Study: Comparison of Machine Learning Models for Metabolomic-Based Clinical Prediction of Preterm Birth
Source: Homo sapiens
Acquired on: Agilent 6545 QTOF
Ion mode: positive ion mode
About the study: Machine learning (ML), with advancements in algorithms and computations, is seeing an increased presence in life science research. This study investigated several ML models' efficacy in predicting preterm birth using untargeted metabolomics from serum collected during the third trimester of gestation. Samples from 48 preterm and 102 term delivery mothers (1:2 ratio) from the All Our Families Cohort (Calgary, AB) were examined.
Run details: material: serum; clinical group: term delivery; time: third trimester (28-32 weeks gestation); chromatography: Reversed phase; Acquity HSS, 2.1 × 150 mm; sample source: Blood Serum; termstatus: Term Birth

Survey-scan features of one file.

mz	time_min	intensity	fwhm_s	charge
375.216	6.42	1.5e3	10	-
727.443	6.42	7.3e2	8	-
155.038	6.42	6.8e2	3	-
257.034	6.42	6.0e2	5	-
252.122	6.42	3.8e3	4	-
285.130	6.42	2.6e3	4	1
238.147	6.42	6.8e2	5	-
202.082	6.43	7.8e2	4	-
121.088	6.44	7.0e2	4	-
122.096	6.44	2.7e3	4	-
389.250	6.45	2.5e3	7	1
123.044	6.45	7.1e2	4	-
369.150	6.45	2.7e3	5	1
105.033	6.45	8.7e2	3	-
243.156	6.46	3.9e3	4	1
329.156	6.46	7.4e2	6	-
242.247	6.46	2.1e3	4	1
195.099	6.46	1.2e3	4	-
341.193	6.46	1.1e3	4	-
311.064	6.47	6.6e2	4	-
246.242	6.48	2.4e3	3	1
433.276	6.48	1.5e3	8	1
397.229	6.48	1.3e3	8	-
367.135	6.49	4.0e3	3	1
340.208	6.49	3.5e3	3	1
241.104	6.49	8.3e2	4	-
104.038	6.50	6.8e2	15	-
265.103	6.50	6.5e2	15	-
124.551	6.50	6.4e2	14	-
250.141	6.50	6.1e2	5	-
151.111	6.50	8.5e2	14	-
244.263	6.52	4.3e3	4	1
339.177	6.52	2.8e3	4	1
419.242	6.52	1.3e3	7	2
216.195	6.52	1.3e3	3	-
478.305	6.52	6.2e2	9	-
302.031	6.52	6.1e2	3	-
214.143	6.52	6.0e2	3	-
477.302	6.53	2.6e3	9	-
219.174	6.53	1.4e3	4	-
267.156	6.53	9.8e2	5	-
251.161	6.54	7.6e2	15	-
441.255	6.55	9.6e2	8	-
280.187	6.56	1.0e3	5	-
107.085	6.56	6.2e2	20	-
463.268	6.56	7.1e2	9	2
297.130	6.57	2.1e3	4	1
219.098	6.57	7.4e2	6	-
237.145	6.57	4.6e3	6	1
178.099	6.57	2.2e3	3	1
291.119	6.57	1.0e3	5	-
205.122	6.58	1.0e3	3	-
522.331	6.58	8.0e2	9	-
267.120	6.59	4.4e3	5	1
253.140	6.59	2.6e3	6	1
521.328	6.60	3.3e3	9	-
122.096	6.60	3.1e3	5	-
263.124	6.60	2.1e3	7	1
565.354	6.61	3.8e3	9	1
178.123	6.61	9.2e2	3	-
311.109	6.61	7.6e2	4	-
160.112	6.61	7.5e2	3	-
243.158	6.61	2.3e3	3	1
206.118	6.61	8.0e2	3	-
241.141	6.61	5.9e2	9	-
261.169	6.62	2.3e3	3	1
170.575	6.62	1.4e3	4	2
305.134	6.62	2.2e3	4	1
285.165	6.62	1.7e3	4	-
287.182	6.62	1.2e3	4	-
171.138	6.63	7.7e2	4	-
331.208	6.63	1.8e3	6	-
352.172	6.64	7.7e2	4	-
214.143	6.64	7.2e2	3	-
285.129	6.65	2.1e3	4	-
281.135	6.65	1.3e3	6	-
269.114	6.65	6.1e2	4	-
177.007	6.66	6.2e2	64	-
609.380	6.67	3.6e3	9	-
241.176	6.67	1.7e3	4	-
231.098	6.67	8.0e2	5	-
142.562	6.67	6.1e2	3	-
331.150	6.68	1.6e3	4	1
205.083	6.69	1.3e3	16	-
311.145	6.69	1.1e3	9	-
610.383	6.69	9.1e2	10	-
653.406	6.71	3.2e3	8	1
313.161	6.71	2.3e3	5	1
360.712	6.71	5.9e2	11	-
375.234	6.72	1.7e3	8	-
212.237	6.72	6.7e2	6	-
228.232	6.73	1.6e3	5	-
296.154	6.73	6.8e2	6	-
327.176	6.73	3.1e3	12	-
271.114	6.73	1.8e3	5	1
360.211	6.74	1.6e3	10	-
697.433	6.74	1.6e3	9	1
207.098	6.74	1.0e3	5	-
247.129	6.74	9.9e2	10	-
406.218	6.76	1.8e3	8	1
208.133	6.76	1.4e3	4	-
269.171	6.76	1.1e3	4	-
301.161	6.76	7.6e2	7	-
297.130	6.77	4.2e3	4	1
261.109	6.77	2.6e3	4	1
741.458	6.77	1.0e3	9	1
237.145	6.78	3.4e3	4	1
382.223	6.78	2.4e3	9	2
242.247	6.78	1.8e3	4	1
227.126	6.78	1.1e3	6	-
158.153	6.78	8.0e2	6	-
419.259	6.79	1.1e3	6	-
123.080	6.79	1.5e3	15	-
334.236	6.79	1.2e3	3	1
404.738	6.79	9.2e2	8	-
142.122	6.79	7.4e2	4	-
183.101	6.80	2.6e3	14	-
244.263	6.81	3.7e3	4	1
112.059	6.81	9.0e2	4	-
267.120	6.81	2.6e3	8	1
178.122	6.81	6.5e2	3	-
249.145	6.82	2.1e3	5	1
126.549	6.82	1.7e3	4	-
323.181	6.82	1.1e3	6	-
333.250	6.82	6.9e2	4	-
404.236	6.82	2.1e3	9	1
277.104	6.82	1.5e3	4	-
231.098	6.82	1.5e3	4	-
217.081	6.82	1.4e3	4	-
329.192	6.82	8.8e2	8	-
183.174	6.82	8.2e2	3	-
234.110	6.82	7.5e2	4	-
426.250	6.83	1.9e3	9	1
205.119	6.83	1.3e3	6	-
155.106	6.83	1.0e3	4	-
210.146	6.83	8.0e2	3	-
266.208	6.83	6.5e2	4	-
292.189	6.83	1.7e3	5	1
107.966	6.83	8.3e2	65	-
177.089	6.83	6.5e2	5	-
211.596	6.84	9.8e2	5	2
213.111	6.84	9.7e2	4	-
345.188	6.84	6.2e2	5	-
271.189	6.84	8.1e2	3	-
457.203	6.84	6.3e2	3	-
128.951	6.85	1.4e3	89	-
426.752	6.85	9.1e2	9	-
448.764	6.85	7.7e2	8	-
219.174	6.86	8.8e2	4	-
164.077	6.86	8.4e2	3	-
448.263	6.87	1.5e3	7	-
176.104	6.87	6.9e2	7	-
389.213	6.87	8.2e2	9	-
470.778	6.87	6.3e2	9	-
463.286	6.87	6.2e2	7	-
501.230	6.88	7.1e2	3	-
369.141	6.89	7.2e2	4	-
315.176	6.89	7.1e2	4	-
264.157	6.90	1.8e3	4	-
337.124	6.90	1.8e3	4	-
470.276	6.90	1.2e3	9	-
473.234	6.90	9.2e2	4	-
325.161	6.90	8.0e2	16	-
246.243	6.90	7.6e2	4	-
263.161	6.90	1.6e3	5	-
293.171	6.90	1.1e3	16	-
262.141	6.90	8.2e2	4	-
492.289	6.91	9.8e2	8	-
202.120	6.91	7.9e2	4	-
323.146	6.91	7.5e2	10	-
223.130	6.91	7.5e2	9	-
289.140	6.91	6.0e2	7	-
195.137	6.92	2.6e3	6	1
301.198	6.92	1.6e3	7	-
230.175	6.92	1.2e3	5	-
332.068	6.92	7.3e2	4	-
227.120	6.92	6.5e2	3	-
125.096	6.92	4.2e3	3	1
157.122	6.92	3.3e3	4	1
153.091	6.92	2.1e3	4	-
142.056	6.92	2.0e3	4	-
302.044	6.92	1.4e3	4	-
471.192	6.92	1.3e3	2	-
271.151	6.92	1.2e3	5	-
465.176	6.92	9.4e2	3	-
298.073	6.92	9.3e2	3	-
355.171	6.92	7.4e2	4	-
310.087	6.92	6.5e2	4	-
304.069	6.92	6.3e2	4	-
132.549	6.93	3.5e3	4	-
203.127	6.93	2.6e3	3	1
135.080	6.93	2.1e3	4	-
282.101	6.93	1.9e3	4	-
107.086	6.93	1.5e3	3	-
162.068	6.93	9.4e2	3	-
458.158	6.93	8.5e2	3	-
91.054	6.93	7.2e2	4	-
459.165	6.93	6.4e2	2	-
274.049	6.93	5.9e2	4	-
287.080	6.93	1.4e3	4	-
288.154	6.93	1.1e3	3	-
490.274	6.93	9.7e2	3	-
167.065	6.93	8.5e2	5	-
326.051	6.93	7.9e2	6	-
219.098	6.93	7.1e2	6	-
309.061	6.93	6.3e2	5	-
112.036	6.94	1.4e3	4	-
198.185	6.94	1.4e3	4	-
291.120	6.94	1.1e3	9	-
209.117	6.94	3.0e3	4	1
439.192	6.94	7.9e2	3	-
223.094	6.95	2.1e3	4	-
219.138	6.95	6.9e2	3	-
291.156	6.96	1.0e3	7	-
433.239	6.96	6.3e2	10	-
217.046	6.97	3.8e3	3	1
279.038	6.97	2.7e3	4	-
423.198	6.97	1.9e3	4	1
251.161	6.97	1.8e3	14	-
158.153	6.97	1.4e3	4	-
137.523	6.97	1.2e3	3	-
514.302	6.97	7.2e2	8	-
355.208	6.97	1.3e3	4	-
263.130	6.98	8.1e2	3	-
193.119	6.99	3.9e3	7	-
169.086	6.99	1.7e3	13	-
265.103	7.00	4.1e3	3	1
337.161	7.00	3.1e3	8	1
259.130	7.00	8.3e2	6	-
209.152	7.01	7.8e2	5	-
237.109	7.02	3.1e3	4	1
295.115	7.02	8.2e2	5	-
207.098	7.02	6.7e2	5	-
123.117	7.02	6.6e2	6	-
139.112	7.02	6.4e2	11	-
121.101	7.03	8.2e2	5	-
186.956	7.03	8.1e2	75	-
167.106	7.03	7.4e2	9	-
186.149	7.03	2.4e3	3	-
483.255	7.05	1.9e3	4	1
173.165	7.05	9.0e2	3	-
101.950	7.05	1.4e3	72	-
142.976	7.05	1.0e3	15	-
337.197	7.05	9.1e2	4	-
233.114	7.06	4.7e3	4	1
447.291	7.06	8.6e2	7	-
292.151	7.07	2.6e3	3	-
535.343	7.07	1.2e3	9	1
119.086	7.07	9.1e2	4	-
151.075	7.07	8.0e2	4	-
221.114	7.08	1.7e3	5	-
230.049	7.08	1.6e3	3	-
189.022	7.08	1.4e3	4	-
235.027	7.08	1.2e3	3	-
381.187	7.08	8.1e2	6	-
269.171	7.08	7.3e2	5	-
236.065	7.08	7.2e2	4	-
276.054	7.08	5.9e2	4	-
236.161	7.08	2.6e3	8	-
291.119	7.08	2.6e3	4	1
223.129	7.08	1.5e3	4	-
133.064	7.08	1.4e3	4	-
331.150	7.08	1.3e3	4	1
291.018	7.08	7.5e2	4	-
491.317	7.08	7.1e2	7	-
245.113	7.08	6.9e2	4	-
421.181	7.09	1.0e3	4	-
253.104	7.09	2.9e3	4	1
579.369	7.10	1.9e3	9	1
191.163	7.10	6.1e2	3	-
315.176	7.11	3.6e3	4	1
211.093	7.11	6.8e2	6	-
668.426	7.11	6.7e2	10	-
153.127	7.13	1.4e3	4	-
171.138	7.13	1.0e3	4	-
327.176	7.13	1.0e3	4	-
667.422	7.14	2.3e3	8	-
623.396	7.14	2.2e3	9	1
341.192	7.14	3.6e3	4	1
389.232	7.14	2.2e3	7	-
160.957	7.14	5.9e2	15	-
411.244	7.15	2.5e3	8	-
367.218	7.15	1.6e3	9	2
142.041	7.15	8.4e2	3	-
292.188	7.15	7.5e2	5	-
711.448	7.15	1.5e3	9	-
145.065	7.15	1.2e3	3	-
117.069	7.15	7.5e2	4	-
163.075	7.16	3.0e3	9	1
205.119	7.16	1.2e3	4	-
121.528	7.16	6.9e2	3	-
209.114	7.16	3.7e3	4	1
755.474	7.17	1.0e3	8	1
411.747	7.17	9.9e2	9	-
537.301	7.17	8.9e2	3	-
238.104	7.17	6.2e2	3	-
169.594	7.18	8.5e2	4	-
404.125	7.18	8.2e2	6	-
575.279	7.18	6.1e2	3	-
239.163	7.18	2.5e3	4	1
433.258	7.18	2.2e3	8	2
125.096	7.18	2.1e3	3	-
171.102	7.18	2.0e3	3	-
320.182	7.18	1.9e3	3	-
329.103	7.18	1.5e3	3	-
381.118	7.18	6.8e2	5	-
799.500	7.18	6.7e2	9	-
284.960	7.18	6.6e2	3	-
209.048	7.18	6.0e2	4	-
227.059	7.19	4.1e3	4	1
359.136	7.19	3.2e3	4	1
382.143	7.19	2.9e3	4	1
615.307	7.19	1.3e3	3	1
609.290	7.19	1.3e3	3	1
185.569	7.19	9.6e2	4	-
292.211	7.19	9.2e2	4	-
203.093	7.19	9.1e2	4	-
603.279	7.19	8.7e2	2	-
369.122	7.19	8.6e2	4	-
889.485	7.19	8.3e2	2	1
602.273	7.19	8.1e2	3	-
295.156	7.19	7.9e2	2	-
301.198	7.19	2.3e3	4	1
158.153	7.19	2.2e3	4	-
328.095	7.19	1.5e3	4	-
376.126	7.19	1.3e3	4	-
221.153	7.19	9.6e2	3	-
398.108	7.19	9.1e2	6	-
244.263	7.20	1.2e3	5	-
626.352	7.21	1.0e3	4	1
648.333	7.21	7.0e2	5	1
455.271	7.21	1.8e3	9	2
321.166	7.21	1.3e3	10	-
311.145	7.21	8.0e2	7	-
324.213	7.21	7.4e2	4	-
535.286	7.21	7.3e2	5	-
477.286	7.22	1.7e3	10	2
521.310	7.22	1.2e3	8	2
389.731	7.22	8.9e2	10	-
252.634	7.22	1.8e3	3	-
353.192	7.22	1.6e3	4	-
246.242	7.22	9.0e2	3	-
448.304	7.22	8.0e2	4	-
412.283	7.23	1.3e3	3	1
430.293	7.23	1.1e3	4	1
499.297	7.24	1.4e3	10	2
391.207	7.24	1.3e3	4	1
373.218	7.24	1.2e3	6	-
313.160	7.24	9.6e2	4	-
543.323	7.24	8.4e2	9	2
285.166	7.24	7.1e2	6	-
339.177	7.24	3.2e3	5	1
361.710	7.25	1.3e3	3	2
531.282	7.25	1.1e3	4	-
441.208	7.25	6.6e2	6	-
309.166	7.25	3.6e3	4	1
150.072	7.25	1.8e3	5	-
375.220	7.25	1.7e3	3	2
109.101	7.25	1.1e3	5	-
267.155	7.25	9.1e2	12	-
190.000	7.25	6.3e2	5	-
320.100	7.26	4.2e3	4	1
127.112	7.26	3.6e3	5	1
170.083	7.26	2.0e3	4	2
57.069	7.26	1.4e3	5	-
538.252	7.26	1.2e3	3	-
217.119	7.26	1.1e3	5	-
246.118	7.26	8.0e2	3	2
371.098	7.26	6.9e2	6	-
248.117	7.26	6.4e2	4	-
131.001	7.26	4.5e3	5	-
521.262	7.26	2.3e3	3	1
293.135	7.26	1.8e3	7	-
490.221	7.26	1.6e3	3	1
265.140	7.26	1.6e3	26	-
327.140	7.26	1.4e3	6	-
188.000	7.26	1.4e3	5	-
230.143	7.26	1.1e3	3	2
175.080	7.26	8.7e2	5	-
145.122	7.26	6.9e2	3	-
405.077	7.26	6.2e2	5	-
172.028	7.27	2.2e3	4	1
313.096	7.27	1.6e3	5	-
433.266	7.27	1.5e3	2	-
255.114	7.27	1.3e3	4	-
345.223	7.28	2.2e3	8	-
499.250	7.29	4.6e3	4	1
208.169	7.29	1.2e3	3	-
266.178	7.29	6.8e2	8	-
295.069	7.30	6.1e2	3	-
440.247	7.30	6.0e2	7	-
265.176	7.31	4.6e3	6	-
389.249	7.31	3.6e3	10	-
247.130	7.31	2.9e3	5	1
433.275	7.31	2.5e3	9	1
219.098	7.32	6.3e2	7	-
410.289	7.32	6.2e2	3	-
477.301	7.34	1.4e3	9	1
193.119	7.34	1.7e3	5	1
255.156	7.35	2.6e3	3	1
